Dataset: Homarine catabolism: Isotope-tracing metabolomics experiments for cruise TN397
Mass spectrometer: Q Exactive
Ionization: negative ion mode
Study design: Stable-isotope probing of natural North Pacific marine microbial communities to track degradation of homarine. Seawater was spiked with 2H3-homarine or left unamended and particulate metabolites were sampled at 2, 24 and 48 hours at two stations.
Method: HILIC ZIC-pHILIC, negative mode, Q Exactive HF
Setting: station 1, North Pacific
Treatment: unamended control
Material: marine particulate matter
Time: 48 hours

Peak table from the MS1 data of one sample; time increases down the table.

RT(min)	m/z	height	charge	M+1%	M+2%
6.24	172.0066	2.8e5	-	-	-
6.26	61.0025	1.9e5	-	-	-
6.26	136.9475	4.5e4	-	-	-
6.27	61.0049	9.3e4	-	-	-
6.27	311.1690	4.5e4	-	-	-
6.27	114.0549	4.0e4	-	-	-
6.29	96.0192	5.4e4	-	-	-
6.29	85.0031	4.3e4	-	-	-
6.30	131.0434	5.0e4	-	-	-
6.32	117.0910	5.8e4	-	-	-
6.32	93.0002	4.7e4	-	-	-
6.35	189.0889	4.3e4	-	-	-
6.35	117.0546	3.9e4	-	-	-
6.36	68.0242	6.8e4	-	-	-
6.36	171.1383	6.2e4	-	-	-
6.36	116.0342	5.5e4	-	-	-
6.38	473.2827	6.2e4	-	-	-
6.38	99.0552	4.6e4	-	-	-
6.38	137.0540	4.5e4	-	-	-
6.39	123.0666	2.0e5	-	-	-
6.39	213.0889	1.2e5	-	-	-
6.39	223.0735	5.7e4	-	-	-
6.39	237.0891	5.4e4	-	-	-
6.39	243.0997	5.2e4	-	-	-
6.39	218.1046	5.0e4	-	-	-
6.39	227.2015	4.5e4	-	-	-
6.39	83.0432	4.5e4	-	-	-
6.39	152.0821	4.2e4	-	-	-
6.41	116.0243	2.5e5	-	-	-
6.41	162.0777	1.9e5	-	-	-
6.41	133.0397	1.4e5	-	-	-
6.41	119.0240	1.4e5	-	-	-
6.41	94.0399	1.1e5	-	-	-
6.41	156.0558	1.0e5	-	-	-
6.41	147.0302	8.2e4	-	-	-
6.41	146.0463	6.9e4	-	-	-
6.41	196.0624	6.6e4	-	-	-
6.41	93.0195	5.9e4	-	-	-
6.41	201.0889	5.7e4	-	-	-
6.41	178.0727	4.9e4	-	-	-
6.41	134.0543	4.3e4	-	-	-
6.41	132.0193	3.9e4	-	-	-
6.42	112.0505	1.4e5	-	-	-
6.42	191.0568	7.7e4	-	-	-
6.42	112.0393	7.0e4	-	-	-
6.42	150.0299	6.4e4	-	-	-
6.42	178.0615	6.4e4	-	-	-
6.42	151.0504	6.3e4	-	-	-
6.42	126.0299	5.2e4	-	-	-
6.42	137.0710	3.8e4	-	-	-
6.44	230.1046	5.2e4	-	-	-
6.47	224.0939	4.5e4	-	-	-
6.52	96.0443	5.9e4	-	-	-
6.52	122.0543	4.4e4	-	-	-
6.52	222.9697	4.4e4	-	-	-
6.52	243.0622	4.3e4	-	-	-
6.52	131.0434	4.1e4	-	-	-
6.53	179.0568	7.9e4	-	-	-
6.53	213.0889	6.1e4	-	-	-
6.58	199.1700	5.5e4	-	-	-
6.58	139.0615	4.2e4	-	-	-
6.59	129.0295	4.4e4	-	-	-
6.61	155.0355	9.9e4	-	-	-
6.61	61.0040	9.1e4	-	-	-
6.61	176.0571	6.8e4	-	-	-
6.61	152.0822	6.1e4	-	-	-
6.61	164.0571	5.1e4	-	-	-
6.61	147.0555	5.1e4	-	-	-
6.61	132.0194	4.6e4	-	-	-
6.61	180.0773	4.6e4	-	-	-
6.62	126.9861	8.1e4	-	-	-
6.65	61.0012	2.5e5	-	-	-
6.65	169.0975	2.2e5	-	-	-
6.65	157.0070	7.6e4	-	-	-
6.65	96.0192	6.9e4	-	-	-
6.65	128.0091	6.1e4	-	-	-
6.65	111.0301	5.0e4	-	-	-
6.67	210.0591	2.4e5	-	-	-
6.67	159.0291	1.8e5	-	-	-
6.67	213.0735	1.5e5	-	-	-
6.67	93.0194	1.2e5	-	-	-
6.67	68.0242	1.1e5	-	-	-
6.67	112.0141	9.8e4	-	-	-
6.67	129.0547	6.8e4	-	-	-
6.68	215.0738	1.5e5	-	-	-
6.68	92.0494	1.4e5	-	-	-
6.70	129.0376	9.2e4	-	-	-
6.70	115.0055	4.6e4	-	-	-
6.71	141.0006	1.2e5	-	-	-
6.73	61.0368	9.3e4	-	-	-
6.73	85.0395	8.9e4	-	-	-
6.73	119.0343	8.0e4	-	-	-
6.73	123.0302	7.6e4	-	-	-
6.73	139.9372	5.7e4	-	-	-
6.74	228.0695	6.1e4	-	-	-
6.74	80.0106	4.2e4	-	-	-
6.76	84.0079	2.2e5	-	-	-
6.76	76.0028	1.8e5	-	-	-
6.76	73.0157	1.2e5	-	-	-
6.76	174.0666	8.5e4	-	-	-
6.76	85.0031	8.1e4	-	-	-
6.76	146.0543	7.6e4	-	-	-
6.76	100.0029	6.8e4	-	-	-
6.76	201.0889	6.6e4	-	-	-
6.76	97.0032	5.2e4	-	-	-
6.77	96.9763	3.8e5	-	-	-
6.77	158.0074	3.5e5	-	-	-
6.77	167.0569	2.0e5	-	-	-
6.77	91.0389	8.5e4	-	-	-
6.77	293.1761	6.8e4	-	-	-
6.79	160.0508	1.5e5	-	-	-
6.79	61.0270	1.1e5	-	-	-
6.79	134.0588	9.1e4	-	-	-
6.79	117.0193	8.7e4	-	-	-
6.79	239.1056	8.6e4	-	-	-
6.79	228.0887	6.8e4	-	-	-
6.79	170.0465	6.7e4	-	-	-
6.79	187.0731	6.2e4	-	-	-
6.79	211.0734	6.1e4	-	-	-
6.79	243.0997	5.3e4	-	-	-
6.80	146.0463	6.5e4	-	-	-
6.80	114.0550	5.6e4	-	-	-
6.80	221.1544	5.6e4	-	-	-
6.82	112.9981	1.8e5	-	-	-
6.82	214.0802	1.3e5	-	-	-
6.84	109.9409	5.3e4	-	-	-
6.85	143.0353	7.0e4	-	-	-
6.85	79.9562	6.2e4	-	-	-
6.87	238.1275	5.7e4	-	-	-
6.90	133.0509	4.2e5	-	-	-
6.90	130.0863	1.7e5	-	-	-
6.90	139.9371	5.7e4	-	-	-
6.90	80.0106	5.1e4	-	-	-
6.90	237.0895	4.0e4	-	-	-
6.91	142.0401	1.0e5	-	-	-
6.91	137.0540	5.2e4	-	-	-
6.93	139.0157	2.1e5	-	-	-
6.93	155.0011	1.1e5	-	-	-
6.94	471.9435	7.3e4	-	-	-
6.94	149.0541	5.9e4	-	-	-
6.94	196.0622	5.5e4	-	-	-
6.94	239.1128	3.8e4	-	-	-
6.97	96.0443	6.2e4	-	-	-
6.97	115.0057	4.2e4	-	-	-
6.99	108.0556	4.5e5	-	-	-
6.99	175.0618	4.2e5	-	-	-
6.99	69.0082	3.8e5	-	-	-
6.99	65.9974	3.8e5	-	-	-
6.99	98.0236	3.7e5	-	-	-
6.99	179.0568	3.7e5	-	-	-
6.99	99.0188	3.6e5	-	-	-
6.99	96.9589	3.5e5	-	-	-
6.99	125.0346	3.5e5	-	-	-
6.99	160.0620	3.1e5	-	-	-
6.99	112.0505	3.1e5	-	-	-
6.99	113.0346	2.7e5	-	-	-
6.99	202.0731	2.4e5	-	-	-
6.99	115.0502	2.4e5	-	-	-
6.99	94.0399	2.3e5	-	-	-
6.99	140.0456	2.3e5	-	-	-
6.99	151.0616	2.2e5	-	-	-
6.99	98.0348	2.1e5	-	-	-
6.99	126.0298	2.0e5	-	-	-
6.99	127.0502	1.9e5	-	-	-
6.99	109.0508	1.9e5	-	-	-
6.99	72.9919	1.9e5	-	-	-
6.99	138.0299	1.9e5	-	-	-
6.99	110.0430	1.8e5	-	-	-
6.99	225.0891	1.8e5	-	-	-
6.99	152.0457	1.7e5	-	-	-
6.99	139.0503	1.7e5	-	-	-
6.99	190.0728	1.7e5	-	-	-
6.99	137.0347	1.6e5	-	-	-
6.99	112.0393	1.6e5	-	-	-
6.99	154.0614	1.6e5	-	-	-
6.99	165.0774	1.6e5	-	-	-
6.99	164.0458	1.6e5	-	-	-
6.99	137.0459	1.5e5	-	-	-
6.99	114.0185	1.5e5	-	-	-
6.99	164.0822	1.4e5	-	-	-
6.99	135.0302	1.3e5	-	-	-
6.99	120.0192	1.2e5	-	-	-
6.99	117.0195	1.2e5	-	-	-
6.99	150.0300	1.2e5	-	-	-
6.99	188.0572	1.2e5	-	-	-
6.99	139.0615	1.2e5	-	-	-
6.99	164.0570	1.1e5	-	-	-
6.99	110.0236	1.1e5	-	-	-
6.99	101.0345	1.0e5	-	-	-
6.99	93.0195	9.6e4	-	-	-
6.99	100.0029	9.4e4	-	-	-
6.99	151.0505	9.2e4	-	-	-
6.99	176.0572	9.2e4	-	-	-
6.99	125.0710	9.1e4	-	-	-
6.99	116.0342	8.4e4	-	-	-
6.99	178.0727	8.2e4	-	-	-
6.99	123.0301	8.1e4	-	-	-
6.99	191.0568	7.8e4	-	-	-
6.99	141.0659	7.7e4	-	-	-
6.99	205.0727	7.7e4	-	-	-
6.99	129.0296	6.1e4	-	-	-
6.99	176.0823	5.6e4	-	-	-
6.99	230.1047	5.4e4	-	-	-
6.99	169.0512	5.4e4	-	-	-
6.99	200.0573	5.3e4	-	-	-
6.99	217.0841	4.9e4	-	-	-
7.00	109.0049	4.6e4	-	-	-
7.02	165.0186	5.2e4	-	-	-
7.03	235.9534	8.2e4	-	-	-
7.03	61.0274	7.3e4	-	-	-
7.03	215.0094	6.4e4	-	-	-
7.03	80.0106	4.1e4	-	-	-
7.05	84.0443	6.9e4	-	-	-
7.05	129.0547	5.7e4	-	-	-
7.05	97.0029	4.4e4	-	-	-
7.06	134.0587	5.1e4	-	-	-
7.08	473.2825	4.9e4	-	-	-
7.08	134.0544	4.4e4	-	-	-
7.09	173.9568	4.8e4	-	-	-
7.11	171.1383	5.0e4	-	-	-
7.13	107.0369	1.1e5	-	-	-
7.13	109.9409	6.7e4	-	-	-
7.13	238.1273	4.5e4	-	-	-
7.14	61.1153	2.4e5	-	-	-
7.14	226.9255	3.9e4	-	-	-
7.16	115.0291	7.1e4	-	-	-
7.19	154.9465	1.4e5	-	-	-
7.19	208.9342	5.4e4	-	-	-
7.19	211.9121	5.1e4	-	-	-
7.22	162.0413	1.4e5	-	-	-
7.22	135.9700	1.1e5	-	-	-
7.22	94.9307	4.5e4	-	-	-
7.22	165.0407	4.5e4	-	-	-
7.23	80.9155	1.3e5	-	-	-
7.25	126.9862	5.2e4	-	-	-
7.25	115.0057	4.7e4	-	-	-
7.26	170.9962	1.2e5	-	-	-
7.26	61.0269	9.9e4	-	-	-
7.29	108.0444	4.7e4	-	-	-
7.31	111.0189	2.6e5	-	-	-
7.31	89.0232	2.3e5	-	-	-
7.31	108.0385	2.1e5	-	-	-
7.31	94.0399	2.0e5	-	-	-
7.31	116.0343	7.6e4	-	-	-
7.31	177.0410	5.8e4	-	-	-
7.31	241.0844	5.7e4	-	-	-
7.31	96.0444	4.5e4	-	-	-
7.31	124.0586	4.4e4	-	-	-
7.32	61.0051	6.6e4	-	-	-
7.34	228.0696	6.1e4	-	-	-
7.34	96.0192	4.6e4	-	-	-
7.35	86.0235	4.4e5	-	-	-
7.35	108.0192	4.2e5	-	-	-
7.35	84.0192	3.3e5	-	-	-
7.35	177.0775	3.2e5	-	-	-
7.35	162.0665	3.2e5	-	-	-
7.35	134.0714	3.2e5	-	-	-
7.35	149.0460	2.9e5	-	-	-
7.35	146.0714	2.9e5	-	-	-
7.35	172.0622	2.8e5	-	-	-
7.35	200.0937	2.7e5	-	-	-
7.35	189.0776	2.7e5	-	-	-
7.35	173.0825	2.6e5	-	-	-
7.35	202.0731	2.6e5	-	-	-
7.35	179.0568	2.5e5	-	-	-
7.35	160.0620	2.5e5	-	-	-
7.35	125.0346	2.5e5	-	-	-
7.35	161.0459	2.4e5	-	-	-
7.35	112.0397	2.4e5	-	-	-
7.35	133.0397	2.2e5	-	-	-
7.35	119.0240	2.2e5	-	-	-
7.35	144.0558	2.1e5	-	-	-
7.35	225.0891	1.9e5	-	-	-
7.35	173.0461	1.8e5	-	-	-
7.35	140.0456	1.8e5	-	-	-
7.35	146.0351	1.8e5	-	-	-
7.35	152.0457	1.8e5	-	-	-
7.35	98.0348	1.8e5	-	-	-
7.35	94.0035	1.8e5	-	-	-
7.35	161.0826	1.8e5	-	-	-
7.35	137.0458	1.7e5	-	-	-
7.35	178.0616	1.7e5	-	-	-
7.35	104.0243	1.7e5	-	-	-
7.35	126.0663	1.7e5	-	-	-
7.35	139.0503	1.7e5	-	-	-
7.35	190.0729	1.7e5	-	-	-
7.35	191.0932	1.7e5	-	-	-
7.35	96.0080	1.6e5	-	-	-
7.35	112.0505	1.6e5	-	-	-
7.35	216.0889	1.6e5	-	-	-
7.35	187.0619	1.5e5	-	-	-
7.35	184.0621	1.5e5	-	-	-
7.35	135.0554	1.5e5	-	-	-
7.35	204.0886	1.5e5	-	-	-
7.35	117.0195	1.5e5	-	-	-
7.35	80.0242	1.4e5	-	-	-
7.35	126.0298	1.4e5	-	-	-
7.35	201.0776	1.3e5	-	-	-
7.35	176.0822	1.3e5	-	-	-
7.35	115.0502	1.3e5	-	-	-
7.35	139.0615	1.3e5	-	-	-
7.35	193.0726	1.3e5	-	-	-
7.35	141.0660	1.2e5	-	-	-
7.35	154.0613	1.2e5	-	-	-
7.35	203.0934	1.2e5	-	-	-
7.35	164.0823	1.1e5	-	-	-
7.35	192.0883	1.1e5	-	-	-
7.35	151.0504	1.0e5	-	-	-
7.35	215.1047	9.9e4	-	-	-
7.35	178.0728	9.8e4	-	-	-
7.35	152.0822	9.7e4	-	-	-
7.35	110.0712	9.2e4	-	-	-
7.35	149.0823	8.9e4	-	-	-
7.35	199.0733	8.5e4	-	-	-
7.35	119.0478	8.5e4	-	-	-
7.35	176.0935	8.4e4	-	-	-
7.35	168.0771	8.3e4	-	-	-
7.35	228.0887	7.8e4	-	-	-
7.35	137.0710	7.8e4	-	-	-
7.35	147.0302	7.0e4	-	-	-
7.35	243.0997	6.2e4	-	-	-
7.35	226.0838	6.2e4	-	-	-
7.35	242.1045	5.9e4	-	-	-
7.35	112.0142	5.9e4	-	-	-
7.35	143.0354	5.7e4	-	-	-
7.35	155.0354	5.3e4	-	-	-
7.35	196.0624	5.2e4	-	-	-
7.35	102.0184	5.0e4	-	-	-
7.35	199.0620	4.1e4	-	-	-
7.35	114.0549	3.9e4	-	-	-
7.37	61.0365	8.9e4	-	-	-
7.37	123.0189	8.6e4	-	-	-
7.37	169.0512	5.4e4	-	-	-
7.38	61.0011	3.6e5	-	-	-
7.38	187.0733	4.9e4	-	-	-
7.43	293.1761	4.1e4	-	-	-
7.45	78.9656	7.1e4	-	-	-
7.45	124.0533	4.5e4	-	-	-
7.45	80.0106	4.1e4	-	-	-
7.45	199.1699	3.8e4	-	-	-
7.46	239.1127	3.8e4	-	-	-
7.52	76.0028	1.0e5	-	-	-
7.52	94.9308	8.1e4	-	-	-
7.52	117.0910	7.0e4	-	-	-
7.54	93.0195	7.4e4	-	-	-
7.55	235.9113	2.1e5	-	-	-
7.55	237.9092	1.3e5	-	-	-
7.55	233.9134	9.4e4	-	-	-
7.55	174.9060	6.8e4	-	-	-
7.57	61.1154	3.0e5	-	-	-
7.58	171.0668	2.7e5	-	-	-
7.60	121.0397	2.2e5	-	-	-
7.60	119.0241	1.5e5	-	-	-
7.60	146.0351	8.7e4	-	-	-
7.60	190.0728	8.0e4	-	-	-
7.60	112.0393	7.9e4	-	-	-
7.60	140.0456	7.5e4	-	-	-
7.60	188.0928	7.5e4	-	-	-
7.61	117.0186	7.5e4	-	-	-
7.63	93.0334	3.2e5	-	-	-
7.64	77.9684	8.1e4	-	-	-
7.64	171.1384	6.9e4	-	-	-
7.64	226.9230	4.5e4	-	-	-
7.66	303.6812	1.1e5	-	-	-
7.67	214.0805	1.4e5	-	-	-
7.73	255.8817	8.8e4	-	-	-
7.73	61.0367	8.5e4	-	-	-
7.75	264.7365	1.8e5	-	-	-
7.75	235.1212	1.0e5	-	-	-
7.76	139.0156	1.2e5	-	-	-
7.78	80.9535	1.6e5	-	-	-
7.78	80.9019	9.9e4	-	-	-
7.78	120.0192	9.7e4	-	-	-
7.80	63.9994	1.2e5	-	-	-
7.80	174.0777	1.1e5	-	-	-
7.81	262.7386	1.3e5	-	-	-
7.83	158.8442	9.6e4	-	-	-
7.84	301.6834	1.1e5	-	-	-
7.84	129.0911	9.8e4	-	-	-
7.84	218.8960	8.9e4	-	-	-
7.84	78.9052	8.1e4	-	-	-
7.86	94.9126	1.3e5	-	-	-
7.86	96.9106	1.0e5	-	-	-
7.87	136.0507	4.0e5	-	-	-
7.87	184.8223	1.8e5	-	-	-
7.87	123.0667	1.2e5	-	-	-
7.87	100.9845	1.1e5	-	-	-
7.87	84.0192	9.1e4	-	-	-
7.87	61.0431	8.3e4	-	-	-
7.87	157.0115	7.6e4	-	-	-
7.89	180.8414	2.3e5	-	-	-
7.89	160.8422	2.1e5	-	-	-
7.89	180.8263	1.9e5	-	-	-
7.89	292.0048	1.2e5	-	-	-
7.89	72.0079	9.9e4	-	-	-
7.89	184.0620	9.1e4	-	-	-
7.89	87.0188	9.1e4	-	-	-
7.89	138.0299	8.4e4	-	-	-
7.90	178.8434	2.2e5	-	-	-
7.90	80.9024	1.2e5	-	-	-
